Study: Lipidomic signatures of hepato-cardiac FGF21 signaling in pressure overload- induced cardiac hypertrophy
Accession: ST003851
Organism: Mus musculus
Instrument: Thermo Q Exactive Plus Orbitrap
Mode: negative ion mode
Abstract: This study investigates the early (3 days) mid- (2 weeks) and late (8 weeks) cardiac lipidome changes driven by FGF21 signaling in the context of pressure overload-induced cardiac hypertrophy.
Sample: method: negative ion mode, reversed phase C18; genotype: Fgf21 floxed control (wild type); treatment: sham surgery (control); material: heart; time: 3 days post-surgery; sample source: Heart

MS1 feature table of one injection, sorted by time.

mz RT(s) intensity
897.4584 532 5.2e5
186.1026 536 4.7e5
774.5455 543 4.3e6
158.9742 543 3.8e6
159.9744 543 4.4e5
174.9549 544 3.6e5
700.5203 545 8.2e5
801.6144 545 4.5e6
806.5830 546 7.4e6
847.4422 546 3.9e5
698.5140 547 8.1e6
804.5775 548 5.9e7
159.9743 548 4.8e5
744.5563 548 4.2e5
728.5245 550 6.4e5
953.5063 550 4.0e5
834.5668 551 3.7e5
818.5708 552 4.5e5
582.5109 553 2.3e6
750.5453 553 1.6e6
760.5296 556 6.4e6
860.4549 558 3.8e5
724.5295 560 1.6e6
854.5922 564 4.7e7
883.6187 569 3.7e5
890.4651 571 9.2e6
892.4705 571 1.7e6
888.4718 572 5.7e5
790.5404 574 4.0e8
891.4681 574 5.5e6
158.9741 574 2.2e6
880.6082 578 1.1e7
788.5461 578 1.1e6
816.5556 578 8.9e6
750.5363 578 4.5e5
700.5300 578 3.6e5
916.4818 578 3.4e5
200.8580 579 4.1e5
748.5296 580 3.2e6
608.5268 580 6.5e5
939.4699 581 6.9e5
690.5087 581 6.4e5
774.5454 581 4.3e5
892.6085 583 6.4e5
775.5506 587 1.9e6
762.5455 587 3.5e5
770.5726 589 3.7e5
830.5936 590 5.8e7
862.5977 590 2.9e6
724.5299 590 7.4e5
716.5248 594 2.7e6
979.5229 594 4.3e5
856.6087 597 2.0e6
804.5565 600 4.2e5
736.5302 603 4.8e5
750.5459 605 3.6e5
915.4698 605 1.0e6
789.6137 606 1.5e6
892.6088 607 4.4e6
790.6169 608 7.3e5
914.4716 609 3.5e5
864.4710 610 3.7e5
762.5462 611 5.4e5
766.5407 612 1.2e8
866.4656 612 6.8e6
762.5673 613 3.9e5
892.4816 617 7.5e5
792.5566 619 1.7e7
941.4853 621 5.3e5
864.6142 626 1.2e6
258.9009 626 4.2e5
200.8581 627 1.3e6
804.5568 628 1.7e6
788.5827 629 1.7e6
906.6251 629 9.5e5
342.8560 629 4.2e5
818.5930 632 9.7e5
712.5299 632 3.4e5
891.4696 634 6.1e5
159.9744 634 4.5e5
880.6087 636 4.4e6
815.6298 636 6.2e5
856.6084 637 3.7e6
745.5493 637 5.2e5
742.5409 638 2.8e7
764.5827 638 1.1e6
842.4654 638 1.9e6
857.6118 640 2.0e6
768.5571 643 1.4e6
750.5449 643 1.2e6
597.5302 643 5.9e5
778.5572 643 5.9e5
159.9743 643 4.9e5
876.4762 644 2.5e6
872.4767 644 6.2e5
774.5457 645 1.4e8
596.5266 645 1.5e6
922.4764 645 3.4e5
874.4706 647 1.3e7
877.4777 647 5.8e5
780.5547 648 6.6e5
800.5610 650 2.7e6
923.4749 651 9.4e5
904.4818 651 5.5e5
804.5567 654 1.1e7
953.4855 654 4.6e5
868.6093 658 1.2e6
869.6127 661 6.2e5
790.5985 664 8.4e5
894.6255 666 4.7e5
674.5144 666 4.0e5
200.8582 671 3.9e6
258.9011 672 1.4e6
198.8637 672 4.3e5
215.8455 674 4.2e5
199.8504 674 3.5e5
776.5620 676 5.7e6
780.5565 676 5.0e5
201.8583 677 9.0e5
941.4856 684 6.4e5
792.5570 685 1.6e7
258.9010 685 1.2e6
700.5302 686 2.4e6
844.6088 687 1.2e6
768.5566 688 3.5e6
258.9010 690 1.2e6
750.5460 696 1.4e7
882.6247 696 1.1e6
850.4709 698 7.5e5
899.4748 698 7.1e5
803.6303 702 2.1e7
906.6248 702 1.7e6
159.9745 702 6.5e5
876.4868 703 8.3e5
829.6454 703 5.5e5
776.5617 704 1.3e7
780.5562 704 2.7e6
925.4907 704 7.2e5
816.6138 710 5.7e5
806.5936 715 6.9e6
200.8581 717 1.2e6
258.9010 717 4.8e5
818.5723 721 5.6e5
342.8559 721 5.3e5
855.6609 729 2.3e6
726.5460 730 9.3e6
875.4744 730 5.0e5
752.5611 731 9.2e5
832.6093 736 1.8e7
829.6460 736 4.3e6
756.5561 736 5.7e5
778.5771 738 1.4e6
779.5805 740 6.9e5
788.5615 740 1.3e6
610.5424 746 1.7e6
794.5722 747 1.8e6
724.5204 747 7.7e5
818.5725 752 3.5e6
882.6249 758 4.2e5
729.5650 764 5.0e5
718.5409 765 1.5e6
728.5617 766 1.1e6
719.5442 767 5.7e5
215.8454 772 5.1e5
199.8503 772 5.0e5
258.9010 773 1.3e6
200.8581 774 3.9e6
198.8637 774 4.0e5
201.8582 774 8.7e5
212.9102 775 3.7e5
776.5616 777 1.3e6
636.5586 780 4.8e6
750.5356 780 1.4e6
186.1027 780 5.3e5
653.5486 781 4.9e5
752.5609 782 1.0e6
806.5721 782 8.4e5
805.6458 782 6.0e5
744.5568 783 1.7e7
893.4857 783 4.9e5
858.6244 784 3.6e6
884.6402 784 6.2e5
698.5505 785 3.9e5
764.5611 786 7.4e5
843.6607 787 2.3e6
817.6458 788 2.4e7
794.5720 788 5.8e6
636.5581 788 1.6e6
820.5875 788 8.8e5
790.5771 788 5.2e5
750.5344 788 4.0e5
790.5407 788 3.5e5
875.6873 789 1.9e6
931.6229 789 3.8e5
966.5754 789 3.7e5
857.6765 789 3.5e5
770.5718 790 4.8e6
849.6713 790 7.7e5
723.5360 790 6.1e5
1185.7368 792 1.5e6
